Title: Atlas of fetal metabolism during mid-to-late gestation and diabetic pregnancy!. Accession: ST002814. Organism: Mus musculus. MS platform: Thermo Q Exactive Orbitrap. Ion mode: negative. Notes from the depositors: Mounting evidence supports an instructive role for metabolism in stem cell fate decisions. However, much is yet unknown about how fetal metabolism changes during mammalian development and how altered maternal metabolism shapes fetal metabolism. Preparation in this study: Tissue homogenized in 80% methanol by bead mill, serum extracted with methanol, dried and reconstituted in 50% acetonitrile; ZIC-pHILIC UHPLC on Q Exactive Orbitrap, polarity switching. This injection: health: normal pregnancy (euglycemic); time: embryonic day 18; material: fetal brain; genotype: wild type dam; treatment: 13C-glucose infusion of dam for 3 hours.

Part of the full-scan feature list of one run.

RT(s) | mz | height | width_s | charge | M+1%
1094 | 591.7977 | 3.2e4 | 21 | - | -
1094 | 611.7938 | 3.1e4 | 24 | - | -
1094 | 664.7753 | 2.9e4 | 24 | - | -
1094 | 376.8633 | 2.8e4 | 34 | - | -
1094 | 682.7616 | 2.4e4 | 14 | - | -
1094 | 629.7782 | 2.2e4 | 28 | - | -
1094 | 651.7740 | 1.8e4 | 28 | - | -
1094 | 379.8708 | 1.4e4 | 14 | - | -
1097 | 654.7817 | 1.1e5 | 24 | - | -
1097 | 484.8466 | 1.1e5 | 31 | - | -
1097 | 877.7003 | 8.3e4 | 17 | 1 | 30
1097 | 453.8463 | 7.9e4 | 28 | - | -
1097 | 802.7340 | 7.7e4 | 21 | - | -
1097 | 601.7982 | 6.7e4 | 28 | - | -
1097 | 707.7617 | 6.5e4 | 21 | - | -
1097 | 767.4075 | 6.3e4 | 14 | - | -
1097 | 754.0766 | 6.0e4 | 17 | - | -
1097 | 122.9812 | 5.2e4 | 21 | - | -
1097 | 652.7848 | 5.1e4 | 28 | - | -
1097 | 160.9626 | 4.5e4 | 62 | - | -
1097 | 866.7084 | 4.4e4 | 21 | - | -
1097 | 613.2930 | 4.4e4 | 24 | - | -
1097 | 666.2751 | 4.3e4 | 21 | 2 | 70
1097 | 643.7910 | 3.6e4 | 21 | - | -
1097 | 580.3076 | 3.6e4 | 17 | 2 | 80
1097 | 590.8100 | 3.5e4 | 17 | - | -
1097 | 758.7455 | 3.5e4 | 24 | - | -
1097 | 873.3719 | 3.4e4 | 14 | - | -
1097 | 560.3112 | 3.4e4 | 21 | - | -
1097 | 122.9603 | 3.3e4 | 14 | - | -
1097 | 472.8458 | 3.1e4 | 24 | - | -
1097 | 970.6722 | 2.6e4 | 17 | - | -
1097 | 697.7623 | 2.5e4 | 21 | - | -
1097 | 655.2822 | 2.5e4 | 17 | - | -
1097 | 810.7205 | 2.4e4 | 21 | - | -
1097 | 767.7374 | 2.3e4 | 17 | - | -
1097 | 91.6371 | 2.3e4 | 21 | - | -
1097 | 99.0043 | 2.3e4 | 52 | - | -
1097 | 739.2541 | 2.2e4 | 17 | - | -
1097 | 449.8573 | 2.2e4 | 14 | - | -
1097 | 253.9250 | 2.1e4 | 31 | - | -
1097 | 770.7394 | 1.8e4 | 14 | - | -
1097 | 717.7583 | 1.7e4 | 17 | - | -
1097 | 171.0754 | 1.5e4 | 450 | - | -
1097 | 185.1162 | 1.3e4 | 201 | - | -
1101 | 685.7682 | 1.8e5 | 24 | 1 | 20
1101 | 738.7506 | 1.6e5 | 21 | - | -
1101 | 632.7869 | 1.6e5 | 24 | 1 | 15
1101 | 771.7368 | 1.4e5 | 21 | 1 | 25
1101 | 100.9944 | 1.1e5 | 21 | - | -
1101 | 100.9732 | 1.1e5 | 10 | - | -
1101 | 791.7328 | 1.1e5 | 21 | - | -
1101 | 401.3662 | 8.8e4 | 28 | - | -
1101 | 908.6997 | 8.6e4 | 24 | - | -
1101 | 844.7152 | 8.4e4 | 17 | - | -
1101 | 314.8974 | 8.0e4 | 31 | - | -
1101 | 182.9369 | 7.9e4 | 34 | - | -
1101 | 368.3807 | 7.7e4 | 31 | 2 | 51
1101 | 100.9867 | 7.6e4 | 28 | - | -
1101 | 100.9800 | 6.9e4 | 28 | - | -
1101 | 683.4339 | 6.8e4 | 17 | - | -
1101 | 760.7444 | 6.6e4 | 24 | - | -
1101 | 696.7705 | 6.5e4 | 17 | - | -
1101 | 897.6965 | 6.1e4 | 17 | - | -
1101 | 122.9513 | 6.0e4 | 17 | - | -
1101 | 789.3975 | 5.6e4 | 17 | - | -
1101 | 813.7256 | 5.0e4 | 17 | - | -
1101 | 732.0867 | 4.8e4 | 17 | - | -
1101 | 860.0396 | 4.6e4 | 14 | - | -
1101 | 983.6630 | 4.5e4 | 17 | - | -
1101 | 719.2567 | 4.2e4 | 17 | 2 | 91
1101 | 749.7554 | 3.7e4 | 21 | - | -
1101 | 439.8591 | 3.5e4 | 28 | - | -
1101 | 838.0515 | 3.4e4 | 14 | - | -
1101 | 817.3901 | 3.4e4 | 17 | - | -
1101 | 855.7185 | 3.2e4 | 14 | - | -
1101 | 100.9564 | 3.2e4 | 24 | - | -
1101 | 950.6811 | 3.0e4 | 17 | - | -
1101 | 184.9862 | 2.9e4 | 107 | - | -
1101 | 188.9655 | 2.9e4 | 24 | - | -
1101 | 644.7794 | 2.8e4 | 21 | - | -
1101 | 99.0407 | 2.4e4 | 24 | - | -
1101 | 114.9993 | 2.3e4 | 76 | - | -
1101 | 919.6875 | 2.2e4 | 21 | - | -
1101 | 164.9759 | 2.1e4 | 21 | - | -
1101 | 184.9930 | 2.0e4 | 21 | - | -
1101 | 803.7268 | 2.0e4 | 14 | - | -
1101 | 359.8886 | 2.0e4 | 31 | - | -
1101 | 140.9943 | 1.9e4 | 14 | - | -
1101 | 183.0228 | 1.9e4 | 21 | - | -
1101 | 228.9677 | 1.9e4 | 14 | - | -
1101 | 166.9788 | 1.8e4 | 21 | - | -
1101 | 144.9922 | 1.7e4 | 28 | - | -
1101 | 79.8630 | 1.5e4 | 14 | - | -
1101 | 230.9841 | 1.5e4 | 570 | - | -
1104 | 96.9863 | 1.6e5 | 28 | - | -
1104 | 145.9813 | 1.5e5 | 28 | - | -
1104 | 134.9834 | 1.2e5 | 76 | - | -
1104 | 99.9996 | 1.1e5 | 31 | - | -
1104 | 277.9225 | 1.1e5 | 34 | - | -
1104 | 268.9223 | 8.3e4 | 34 | - | -
1104 | 526.8235 | 8.0e4 | 24 | - | -
1104 | 378.8828 | 7.9e4 | 34 | - | -
1104 | 182.9537 | 7.1e4 | 218 | - | -
1104 | 237.9301 | 5.8e4 | 31 | - | -
1104 | 246.9404 | 5.1e4 | 24 | - | -
1104 | 178.9733 | 4.7e4 | 41 | - | -
1104 | 343.8936 | 4.4e4 | 34 | - | -
1104 | 82.9728 | 4.1e4 | 31 | - | -
1104 | 686.2710 | 4.0e4 | 17 | 2 | 92
1104 | 356.9007 | 3.6e4 | 34 | - | -
1104 | 440.8822 | 3.5e4 | 28 | - | -
1104 | 609.7846 | 3.4e4 | 34 | - | -
1104 | 165.9712 | 3.0e4 | 21 | - | -
1104 | 143.0304 | 2.8e4 | 35 | - | -
1104 | 84.9888 | 2.8e4 | 28 | - | -
1104 | 864.7067 | 2.7e4 | 24 | - | -
1104 | 715.7478 | 2.6e4 | 24 | - | -
1104 | 825.2197 | 2.5e4 | 17 | - | -
1104 | 295.4030 | 2.4e4 | 31 | - | -
1104 | 788.7300 | 2.2e4 | 17 | - | -
1104 | 204.9684 | 2.2e4 | 28 | - | -
1104 | 789.7289 | 2.0e4 | 17 | - | -
1104 | 293.9174 | 1.7e4 | 31 | - | -
1104 | 193.1058 | 1.6e4 | 162 | - | -
1107 | 620.7781 | 9.8e4 | 14 | - | -
1107 | 182.9867 | 9.4e4 | 48 | - | -
1107 | 673.7599 | 9.3e4 | 14 | - | -
1107 | 693.7554 | 8.9e4 | 17 | 1 | 39
1107 | 587.7919 | 8.3e4 | 14 | - | -
1107 | 726.7419 | 7.4e4 | 17 | - | -
1107 | 746.7413 | 6.6e4 | 21 | - | -
1107 | 640.7743 | 6.3e4 | 14 | 1 | 35
1107 | 662.7670 | 5.8e4 | 31 | - | -
1107 | 122.9607 | 4.6e4 | 17 | - | -
1107 | 799.7203 | 4.5e4 | 10 | - | -
1107 | 123.9995 | 4.1e4 | 35 | - | -
1107 | 187.9532 | 3.9e4 | 28 | - | -
1107 | 852.7070 | 3.7e4 | 21 | - | -
1107 | 832.7048 | 3.5e4 | 17 | - | -
1107 | 147.9606 | 3.4e4 | 24 | - | -
1107 | 134.9710 | 3.1e4 | 348 | - | -
1107 | 757.7387 | 2.6e4 | 24 | - | -
1107 | 874.6945 | 2.4e4 | 21 | - | -
1107 | 228.9555 | 2.3e4 | 14 | - | -
1107 | 182.9953 | 2.2e4 | 69 | - | -
1107 | 184.9384 | 1.8e4 | 24 | - | -
1107 | 822.7128 | 1.6e4 | 17 | - | -
1111 | 628.7652 | 1.6e5 | 14 | - | -
1111 | 840.6922 | 1.5e5 | 14 | 1 | 13
1111 | 375.8659 | 1.5e5 | 17 | - | -
1111 | 734.7293 | 1.1e5 | 14 | - | -
1111 | 100.9721 | 1.1e5 | 21 | - | -
1111 | 562.7943 | 8.3e4 | 14 | - | -
1111 | 946.6549 | 8.0e4 | 10 | - | -
1111 | 567.7965 | 7.0e4 | 14 | - | -
1111 | 122.9798 | 6.3e4 | 28 | - | -
1111 | 461.8335 | 4.8e4 | 14 | - | -
1111 | 924.6721 | 2.9e4 | 21 | - | -
1111 | 81.9891 | 2.6e4 | 38 | - | -
1111 | 184.9504 | 2.6e4 | 79 | - | -
1114 | 522.8016 | 1.7e5 | 14 | - | -
1114 | 394.8566 | 3.2e4 | 14 | - | -
1114 | 100.9903 | 2.7e4 | 17 | - | -
1114 | 312.8728 | 2.4e4 | 14 | - | -
1118 | 288.8934 | 1.1e5 | 18 | - | -
1118 | 178.9318 | 6.2e4 | 34 | - | -
1118 | 222.9216 | 5.3e4 | 34 | - | -
1118 | 187.9321 | 5.2e4 | 24 | - | -
1118 | 246.9018 | 4.5e4 | 18 | - | -
1118 | 266.9116 | 2.1e4 | 24 | - | -
1121 | 382.8149 | 1.8e5 | 17 | - | -
1121 | 426.8043 | 5.9e4 | 14 | - | -
1121 | 328.8464 | 4.8e4 | 14 | - | -
1121 | 384.8126 | 3.4e4 | 14 | - | -
1121 | 261.1476 | 1.8e4 | 415 | - | -
1125 | 464.7596 | 1.7e5 | 14 | - | -
1125 | 304.8671 | 1.6e5 | 31 | - | -
1125 | 262.8758 | 7.2e4 | 31 | - | -
1125 | 182.9543 | 7.0e4 | 45 | - | -
1125 | 564.7152 | 6.7e4 | 14 | - | -
1125 | 344.8204 | 6.4e4 | 27 | - | -
1125 | 586.6966 | 5.9e4 | 14 | - | -
1125 | 466.7577 | 5.6e4 | 14 | - | -
1125 | 602.6707 | 5.3e4 | 17 | - | -
1125 | 566.7136 | 3.3e4 | 14 | - | -
1125 | 520.7259 | 3.1e4 | 14 | - | -
1125 | 100.9732 | 2.9e4 | 51 | - | -
1125 | 846.5474 | 2.5e4 | 24 | - | -
1125 | 269.8779 | 2.5e4 | 27 | - | -
1125 | 306.8651 | 2.1e4 | 21 | - | -
1128 | 480.7335 | 1.6e5 | 31 | - | -
1128 | 398.7885 | 1.5e5 | 34 | - | -
1128 | 442.7782 | 8.7e4 | 31 | - | -
1128 | 580.6897 | 7.7e4 | 45 | - | -
1128 | 404.8225 | 7.7e4 | 27 | - | -
1128 | 182.9899 | 7.7e4 | 110 | - | -
1128 | 482.7315 | 6.0e4 | 38 | - | -
1128 | 400.7865 | 4.6e4 | 27 | - | -
1128 | 542.7332 | 4.6e4 | 34 | - | -
1128 | 72.9608 | 4.4e4 | 31 | - | -
1128 | 158.9479 | 4.2e4 | 38 | - | -
1128 | 642.6884 | 3.6e4 | 31 | - | -
1128 | 138.9575 | 3.2e4 | 24 | - | -
1128 | 504.7779 | 3.1e4 | 27 | - | -
1128 | 702.6255 | 3.1e4 | 14 | - | -
1128 | 140.9435 | 2.7e4 | 34 | - | -
1128 | 536.6984 | 2.6e4 | 41 | - | -
1128 | 444.7761 | 2.6e4 | 34 | - | -
1128 | 360.8332 | 2.4e4 | 24 | - | -
1128 | 742.6435 | 2.1e4 | 48 | - | -
1128 | 740.5805 | 2.1e4 | 27 | - | -
1128 | 269.2464 | 1.2e4 | 14 | - | -
1131 | 160.9681 | 6.3e4 | 34 | - | -
1131 | 244.9296 | 5.1e4 | 31 | - | -
1131 | 116.9631 | 4.9e4 | 41 | - | -
1131 | 285.8517 | 4.7e4 | 31 | - | -
1131 | 160.9400 | 4.6e4 | 31 | - | -
1131 | 116.9911 | 4.2e4 | 31 | - | -
1131 | 680.6444 | 3.9e4 | 41 | - | -
1131 | 98.9463 | 3.9e4 | 14 | - | -
1131 | 618.6446 | 3.8e4 | 48 | - | -
1131 | 582.6874 | 3.8e4 | 41 | - | -
1131 | 522.7497 | 3.1e4 | 58 | - | -
1131 | 840.5356 | 2.6e4 | 27 | - | -
1131 | 179.9085 | 2.4e4 | 24 | - | -
1131 | 720.5971 | 2.0e4 | 55 | - | -
1131 | 220.9212 | 1.9e4 | 24 | - | -
1131 | 163.9345 | 1.8e4 | 21 | - | -
1131 | 139.9914 | 1.7e4 | 21 | - | -
1131 | 118.9697 | 1.7e4 | 24 | - | -
1131 | 198.9604 | 1.4e4 | 14 | - | -
1135 | 496.7074 | 1.6e5 | 58 | - | -
1135 | 414.7625 | 1.5e5 | 61 | - | -
1135 | 116.9618 | 1.4e5 | 34 | - | -
1135 | 115.9735 | 1.3e5 | 31 | - | -
1135 | 116.9609 | 9.5e4 | 34 | - | -
1135 | 160.9256 | 7.2e4 | 41 | - | -
1135 | 161.9552 | 6.3e4 | 34 | - | -
1135 | 422.7943 | 6.1e4 | 34 | - | -
1135 | 382.8407 | 5.9e4 | 31 | - | -
1135 | 174.9219 | 5.9e4 | 27 | - | -
1135 | 159.0042 | 5.8e4 | 38 | - | -
1135 | 460.7505 | 5.4e4 | 58 | - | -
1135 | 266.0086 | 5.2e4 | 93 | - | -
1135 | 198.8734 | 4.5e4 | 31 | - | -
1135 | 203.9061 | 4.4e4 | 27 | - | -
1135 | 160.9526 | 4.0e4 | 27 | - | -
1135 | 154.8922 | 3.9e4 | 27 | - | -
1135 | 660.6613 | 3.5e4 | 51 | - | -
1135 | 236.8206 | 3.2e4 | 27 | - | -
1135 | 138.9219 | 3.0e4 | 24 | - | -
1135 | 118.9996 | 2.9e4 | 34 | - | -
1135 | 856.5094 | 2.7e4 | 27 | - | -
1135 | 134.9233 | 2.6e4 | 38 | - | -
1135 | 74.9721 | 2.6e4 | 38 | - | -
1135 | 114.9782 | 2.6e4 | 38 | - | -
1135 | 818.5541 | 2.6e4 | 38 | - | -
1135 | 508.7288 | 2.2e4 | 31 | - | -
1135 | 689.6308 | 2.0e4 | 28 | - | -
1135 | 682.6421 | 2.0e4 | 38 | - | -
1135 | 756.5545 | 2.0e4 | 34 | - | -
1135 | 341.8174 | 1.9e4 | 20 | - | -
1135 | 224.8812 | 1.7e4 | 13 | - | -
1135 | 836.5262 | 1.7e4 | 35 | - | -
1135 | 139.9550 | 1.6e4 | 31 | - | -
1135 | 758.5531 | 1.6e4 | 27 | - | -
1135 | 500.7038 | 1.6e4 | 38 | - | -
1138 | 294.8232 | 1.7e5 | 27 | - | -
1138 | 458.7523 | 1.6e5 | 48 | - | -
1138 | 97.9818 | 1.3e5 | 31 | - | -
1138 | 360.7944 | 1.3e5 | 41 | - | -
1138 | 177.9292 | 1.2e5 | 27 | - | -
1138 | 238.8955 | 9.7e4 | 27 | - | -
1138 | 256.8678 | 8.9e4 | 24 | - | -
1138 | 240.8553 | 8.8e4 | 21 | - | -
1138 | 242.8929 | 8.7e4 | 27 | - | -
1138 | 172.9149 | 8.7e4 | 93 | - | -
1138 | 134.9680 | 8.1e4 | 41 | - | -
1138 | 194.9470 | 8.1e4 | 65 | - | -
1138 | 156.9373 | 7.8e4 | 93 | 1 | 19
1138 | 558.7073 | 7.2e4 | 58 | 1 | 34
1138 | 360.8591 | 6.0e4 | 27 | - | -
1138 | 476.7242 | 5.6e4 | 55 | - | -
1138 | 301.8256 | 5.4e4 | 27 | - | -
1138 | 400.8123 | 4.7e4 | 34 | - | -
1138 | 598.6616 | 4.5e4 | 44 | - | -
1138 | 100.9627 | 4.1e4 | 38 | - | -
1138 | 376.8069 | 3.5e4 | 24 | - | -
1138 | 182.9082 | 3.4e4 | 21 | - | -
1138 | 578.6828 | 3.3e4 | 34 | - | -
1138 | 284.8834 | 2.9e4 | 27 | - | -
1138 | 340.8107 | 2.8e4 | 31 | - | -
1138 | 678.6374 | 2.6e4 | 38 | - | -
1138 | 401.7809 | 2.6e4 | 21 | - | -
1138 | 758.6177 | 2.5e4 | 41 | - | -
1138 | 392.7814 | 2.5e4 | 45 | - | -
1138 | 552.6724 | 2.3e4 | 51 | - | -
1138 | 798.5726 | 2.0e4 | 45 | - | -
1138 | 158.9096 | 2.0e4 | 17 | - | -
1138 | 622.7053 | 2.0e4 | 51 | - | -
1138 | 144.9523 | 2.0e4 | 34 | - | -
1138 | 179.9272 | 1.8e4 | 21 | - | -
1138 | 384.8386 | 1.7e4 | 13 | - | -
1138 | 627.6622 | 1.6e4 | 48 | - | -
1138 | 138.9893 | 1.5e4 | 24 | - | -
1138 | 280.8476 | 1.5e4 | 14 | - | -
1138 | 760.6166 | 1.4e4 | 24 | - | -
1142 | 474.7260 | 1.4e5 | 55 | - | -
1142 | 141.9715 | 1.4e5 | 34 | - | -
1142 | 536.7254 | 1.3e5 | 55 | - | -
1142 | 376.7681 | 9.6e4 | 55 | - | -
1142 | 596.6632 | 9.5e4 | 51 | - | -
1142 | 430.7360 | 9.4e4 | 48 | - | -
1142 | 232.9030 | 7.4e4 | 72 | - | -
1142 | 520.7514 | 7.3e4 | 65 | - | -
1142 | 498.7056 | 7.2e4 | 55 | - | -
1142 | 416.7604 | 6.2e4 | 61 | - | -
1142 | 674.6360 | 6.0e4 | 41 | - | -
1142 | 116.9492 | 5.9e4 | 38 | - | -
1142 | 538.7234 | 5.5e4 | 55 | - | -
1142 | 160.9402 | 5.3e4 | 24 | - | -
1142 | 150.9572 | 5.0e4 | 51 | - | -
1142 | 202.9157 | 4.7e4 | 51 | - | -
1142 | 98.9466 | 4.3e4 | 17 | - | -
1142 | 432.7340 | 4.3e4 | 51 | - | -
1142 | 159.9631 | 4.2e4 | 27 | - | -
1142 | 154.9338 | 4.0e4 | 21 | - | -
1142 | 236.8992 | 3.7e4 | 27 | - | -
1142 | 139.9427 | 3.6e4 | 38 | - | -
1142 | 498.7697 | 3.6e4 | 31 | - | -
1142 | 718.5981 | 3.3e4 | 31 | - | -
1142 | 222.0187 | 3.2e4 | 82 | - | -
1142 | 202.8993 | 3.1e4 | 27 | - | -
1142 | 567.6924 | 3.0e4 | 41 | - | -
1142 | 130.9730 | 3.0e4 | 38 | - | -
1142 | 734.5743 | 3.0e4 | 38 | - | -
1142 | 196.9237 | 2.8e4 | 31 | - | -
1142 | 97.9630 | 2.8e4 | 34 | - | -
1142 | 796.5735 | 2.7e4 | 34 | - | -
1142 | 712.5917 | 2.7e4 | 38 | - | -
1142 | 115.0146 | 2.4e4 | 34 | - | -
1142 | 340.8273 | 2.3e4 | 65 | - | -
1142 | 714.5897 | 2.2e4 | 28 | - | -
1142 | 296.8213 | 2.2e4 | 24 | - | -
1142 | 219.8799 | 2.2e4 | 21 | - | -
1142 | 95.9939 | 2.1e4 | 27 | - | -
1142 | 616.6714 | 2.1e4 | 31 | - | -
1142 | 872.4843 | 2.1e4 | 38 | - | -
1142 | 617.6690 | 1.9e4 | 21 | - | -
1142 | 220.8479 | 1.9e4 | 17 | - | -
1142 | 527.7059 | 1.8e4 | 28 | - | -
1142 | 194.9347 | 1.7e4 | 58 | - | -
1142 | 150.9448 | 1.5e4 | 31 | - | -
1142 | 896.4648 | 1.5e4 | 28 | - | -
1142 | 240.8610 | 1.5e4 | 17 | - | -
1145 | 116.9698 | 1.5e5 | 14 | - | -
1145 | 116.9536 | 1.4e5 | 38 | - | -
1145 | 512.6808 | 8.5e4 | 55 | - | -
1145 | 636.6812 | 6.8e4 | 51 | - | -
1145 | 658.6629 | 5.8e4 | 48 | - | -
1145 | 574.6807 | 5.7e4 | 51 | - | -
1145 | 696.6184 | 5.4e4 | 34 | 1 | 44
1145 | 612.6365 | 5.1e4 | 31 | - | -
1145 | 116.9665 | 5.0e4 | 34 | - | -
1145 | 514.6788 | 4.9e4 | 51 | - | -
1145 | 620.7072 | 4.5e4 | 48 | - | -
1145 | 634.6181 | 4.3e4 | 48 | - | -
1145 | 182.9459 | 3.3e4 | 75 | - | -
1145 | 676.6338 | 2.8e4 | 45 | - | -
1145 | 636.6159 | 2.8e4 | 34 | - | -
1145 | 628.6616 | 2.7e4 | 34 | - | -
1145 | 736.6361 | 2.7e4 | 28 | - | -
1145 | 585.6711 | 2.5e4 | 24 | - | -
1145 | 576.6790 | 2.5e4 | 58 | - | -
1145 | 141.9526 | 2.3e4 | 41 | - | -
1145 | 720.6625 | 2.2e4 | 45 | - | -
1145 | 598.7250 | 2.2e4 | 28 | - | -
1145 | 635.6485 | 2.0e4 | 28 | - | -
1145 | 160.9336 | 1.9e4 | 24 | - | -
1145 | 609.6832 | 1.9e4 | 28 | - | -
1145 | 94.9685 | 1.8e4 | 162 | - | -
1145 | 774.5263 | 1.3e4 | 24 | - | -
1149 | 116.9727 | 1.3e5 | 21 | - | -
1149 | 182.9530 | 6.4e4 | 21 | - | -
1149 | 116.9407 | 3.4e4 | 34 | - | -
1149 | 577.6842 | 3.2e4 | 38 | - | -
1149 | 516.7161 | 3.2e4 | 38 | - | -
1149 | 638.6793 | 3.0e4 | 48 | - | -
1149 | 614.6343 | 3.0e4 | 38 | - | -
1149 | 834.5291 | 2.5e4 | 35 | - | -
1149 | 586.6707 | 1.9e4 | 21 | - | -
1149 | 652.5904 | 1.9e4 | 17 | - | -
1149 | 650.5922 | 1.9e4 | 41 | - | -
1149 | 874.4823 | 1.6e4 | 41 | - | -
1152 | 509.7277 | 1.8e4 | 44 | - | -
1155 | 182.8958 | 2.9e4 | 31 | - | -
1155 | 72.9754 | 2.4e4 | 28 | - | -
1155 | 677.6391 | 1.4e4 | 38 | - | -
1159 | 182.9351 | 8.2e4 | 103 | - | -
